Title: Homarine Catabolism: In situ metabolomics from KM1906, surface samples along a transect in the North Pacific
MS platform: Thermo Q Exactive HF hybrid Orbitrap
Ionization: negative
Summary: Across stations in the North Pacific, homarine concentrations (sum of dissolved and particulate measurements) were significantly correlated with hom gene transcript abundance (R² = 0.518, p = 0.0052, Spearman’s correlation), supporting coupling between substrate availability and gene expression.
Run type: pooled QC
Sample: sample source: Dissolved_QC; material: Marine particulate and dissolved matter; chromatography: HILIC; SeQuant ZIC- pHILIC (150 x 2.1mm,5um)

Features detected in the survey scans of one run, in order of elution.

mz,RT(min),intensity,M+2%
310.902,1.25,8.5e4,-
283.630,1.25,4.8e4,-
84.008,1.27,1.2e5,-
61.017,1.27,8.2e4,-
138.943,1.27,4.3e4,-
117.055,1.27,4.3e4,-
148.051,1.31,5.1e4,-
146.965,1.31,4.6e4,-
232.924,1.33,1.7e5,-
65.997,1.33,9.9e4,-
188.093,1.33,5.1e4,-
277.145,1.33,4.0e4,-
102.055,1.34,1.3e5,-
136.948,1.34,1.0e5,-
114.019,1.34,5.5e4,-
339.200,1.36,1.6e5,-
339.904,1.36,8.2e4,-
141.937,1.38,5.6e4,-
297.153,1.41,1.4e5,-
125.899,1.41,8.3e4,-
265.148,1.42,1.0e5,-
435.958,1.42,9.0e4,-
165.040,1.44,9.4e4,-
298.130,1.44,7.8e4,-
251.096,1.46,1.8e5,-
239.067,1.46,1.2e5,-
195.139,1.46,8.9e4,-
138.940,1.46,6.7e4,-
294.066,1.46,6.0e4,-
117.055,1.46,4.8e4,-
239.129,1.47,2.0e5,-
248.080,1.47,9.5e4,-
105.935,1.47,7.3e4,-
168.989,1.49,1.3e5,-
212.979,1.49,1.2e5,-
277.029,1.50,7.8e4,-
224.056,1.50,6.0e4,-
199.134,1.50,5.5e4,-
134.972,1.50,5.0e4,-
241.145,1.52,1.4e5,-
194.939,1.52,1.3e5,-
213.186,1.52,8.8e4,-
227.990,1.52,8.6e4,-
337.331,1.52,7.0e4,-
132.056,1.55,1.7e5,-
61.115,1.55,1.6e5,-
154.087,1.57,1.4e5,-
123.445,1.60,1.6e5,-
336.328,1.64,2.7e5,-
61.115,1.66,2.5e5,-
232.044,1.67,2.5e5,-
281.249,1.69,1.9e5,-
215.165,1.70,2.6e5,-
169.123,1.70,2.5e5,-
126.904,1.70,2.1e5,-
167.037,1.72,2.1e5,-
115.003,1.72,2.0e5,-
166.050,1.72,1.6e5,-
163.076,1.75,1.8e5,-
141.091,1.75,1.7e5,-
91.029,1.77,1.5e5,-
211.097,1.77,8.2e4,-
232.924,1.78,1.7e5,-
313.931,1.78,1.4e5,-
118.917,1.78,9.0e4,-
194.939,1.80,1.4e5,-
173.957,1.80,1.1e5,-
113.060,1.80,5.6e4,-
272.884,1.81,2.3e5,-
145.123,1.81,1.8e5,-
195.906,1.81,1.5e5,-
136.947,1.81,1.3e5,-
217.017,1.81,1.1e5,-
107.049,1.81,9.5e4,-
95.975,1.81,8.5e4,-
184.937,1.81,7.7e4,-
155.107,1.83,2.2e5,-
196.170,1.83,1.9e5,-
125.060,1.83,9.8e4,-
215.009,1.83,6.7e4,-
81.045,1.83,5.2e4,-
201.113,1.84,2.4e5,-
170.027,1.84,1.9e5,-
324.904,1.84,7.1e4,-
181.086,1.84,6.9e4,-
283.630,1.84,6.8e4,-
213.113,1.86,9.1e4,-
185.027,1.86,8.8e4,-
197.082,1.86,6.6e4,-
131.070,1.86,5.2e4,-
234.965,1.87,2.8e5,-
167.107,1.87,1.3e5,-
111.044,1.87,1.0e5,-
165.030,1.87,7.0e4,-
215.128,1.87,6.2e4,-
201.076,1.87,4.2e4,-
152.035,1.89,2.6e5,-
145.086,1.89,2.3e5,-
239.035,1.89,1.2e5,-
122.967,1.89,8.0e4,-
